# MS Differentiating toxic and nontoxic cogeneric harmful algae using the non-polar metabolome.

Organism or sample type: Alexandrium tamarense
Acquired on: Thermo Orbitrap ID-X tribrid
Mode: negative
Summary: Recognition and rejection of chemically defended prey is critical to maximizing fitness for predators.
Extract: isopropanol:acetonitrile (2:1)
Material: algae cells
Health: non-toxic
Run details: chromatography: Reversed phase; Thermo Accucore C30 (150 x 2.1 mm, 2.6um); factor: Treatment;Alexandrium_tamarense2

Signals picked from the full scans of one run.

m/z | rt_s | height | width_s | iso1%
739.516 | 303 | 2.5e5 | 10 | -
879.636 | 303 | 1.7e5 | 4 | 54
355.019 | 303 | 1.6e5 | 42 | -
592.575 | 303 | 1.3e5 | 8 | -
1045.681 | 303 | 1.3e5 | 11 | 74
1149.365 | 303 | 1.2e5 | 4 | -
1325.974 | 303 | 1.1e5 | 3 | 83
1013.550 | 304 | 3.1e5 | 4 | 72
706.563 | 304 | 3.0e5 | 5 | 48
814.561 | 304 | 2.5e5 | 6 | 50
685.469 | 304 | 1.2e5 | 5 | -
773.467 | 305 | 1.8e5 | 5 | -
1025.550 | 305 | 1.8e5 | 4 | 61
649.460 | 305 | 1.6e5 | 3 | -
423.007 | 305 | 1.3e5 | 41 | -
919.631 | 305 | 1.1e5 | 3 | 54
655.515 | 305 | 6.8e5 | 4 | 41
1301.974 | 305 | 3.6e5 | 5 | 83
605.587 | 305 | 2.0e5 | 5 | -
677.584 | 305 | 1.9e5 | 6 | 53
770.487 | 305 | 1.6e5 | 6 | -
681.531 | 305 | 1.5e5 | 4 | 41
1273.981 | 305 | 1.4e5 | 3 | 97
1300.977 | 305 | 1.3e5 | 3 | -
765.531 | 305 | 1.2e5 | 4 | 53
1327.973 | 305 | 1.1e5 | 5 | 69
988.710 | 305 | 1.0e5 | 7 | -
248.961 | 306 | 3.0e5 | 9 | -
716.523 | 306 | 2.9e5 | 6 | 42
635.598 | 306 | 2.4e5 | 6 | 56
698.540 | 306 | 1.7e5 | 5 | 55
385.010 | 306 | 1.1e5 | 16 | -
771.484 | 306 | 6.0e5 | 6 | 42
818.592 | 306 | 2.5e5 | 5 | 50
993.647 | 306 | 2.4e5 | 14 | 72
972.715 | 306 | 1.2e5 | 7 | 61
801.565 | 307 | 5.7e5 | 5 | 46
651.520 | 307 | 1.7e5 | 4 | 49
703.599 | 307 | 1.4e5 | 6 | 62
662.536 | 307 | 1.2e5 | 4 | -
358.994 | 307 | 1.2e5 | 27 | -
437.023 | 307 | 1.2e5 | 45 | -
1173.292 | 307 | 5.7e5 | 3 | 87
639.484 | 307 | 2.9e5 | 10 | 41
685.505 | 307 | 2.0e5 | 4 | -
397.889 | 307 | 1.1e5 | 11 | -
789.625 | 308 | 3.4e5 | 7 | 53
797.499 | 308 | 1.8e5 | 5 | 46
291.008 | 308 | 1.2e5 | 42 | -
341.145 | 308 | 1.0e5 | 18 | -
299.099 | 308 | 5.2e5 | 24 | -
844.607 | 308 | 2.8e5 | 4 | 61
728.515 | 308 | 2.7e5 | 4 | -
308.998 | 308 | 1.3e5 | 26 | -
537.018 | 308 | 1.0e5 | 26 | -
779.652 | 309 | 5.8e5 | 5 | 49
451.039 | 309 | 1.2e5 | 8 | -
719.656 | 309 | 1.1e5 | 14 | 57
615.465 | 309 | 1.0e5 | 4 | -
345.104 | 309 | 2.2e5 | 24 | -
774.465 | 310 | 3.0e5 | 4 | 52
1080.698 | 310 | 2.0e5 | 5 | 86
728.475 | 310 | 2.0e5 | 3 | -
855.559 | 310 | 1.5e5 | 6 | 64
487.020 | 310 | 1.3e5 | 33 | -
812.555 | 310 | 1.2e5 | 7 | -
805.668 | 311 | 4.8e5 | 6 | 53
759.551 | 311 | 1.2e5 | 4 | -
1067.627 | 311 | 1.1e5 | 5 | -
721.468 | 311 | 1.4e5 | 3 | -
419.032 | 311 | 1.2e5 | 33 | -
652.484 | 312 | 1.7e5 | 5 | -
323.013 | 312 | 1.3e5 | 29 | -
710.519 | 312 | 1.3e5 | 3 | 42
519.027 | 312 | 1.0e5 | 35 | -
627.464 | 312 | 5.1e5 | 4 | 38
613.331 | 312 | 1.3e5 | 6 | 91
626.466 | 312 | 1.2e5 | 7 | -
705.579 | 312 | 1.1e5 | 4 | 71
1227.670 | 313 | 5.1e5 | 6 | 85
686.503 | 313 | 3.6e5 | 6 | 50
695.503 | 313 | 2.9e5 | 3 | 47
853.554 | 313 | 2.5e5 | 4 | 36
753.555 | 313 | 2.3e5 | 3 | 38
811.552 | 313 | 1.5e5 | 6 | -
1436.165 | 313 | 1.1e5 | 2 | -
584.525 | 313 | 5.3e5 | 4 | 38
749.534 | 313 | 4.2e5 | 6 | 47
649.513 | 313 | 2.2e5 | 4 | 38
844.571 | 313 | 1.7e5 | 5 | 50
511.485 | 313 | 1.1e5 | 4 | -
665.500 | 314 | 6.3e5 | 4 | 42
571.497 | 314 | 2.4e5 | 3 | 42
731.594 | 314 | 1.6e5 | 4 | 49
873.625 | 314 | 1.6e5 | 3 | 81
699.568 | 314 | 1.1e5 | 4 | -
1066.655 | 314 | 6.7e5 | 4 | 76
1279.974 | 314 | 4.6e5 | 4 | 74
625.460 | 314 | 2.6e5 | 4 | -
800.553 | 314 | 2.5e5 | 4 | -
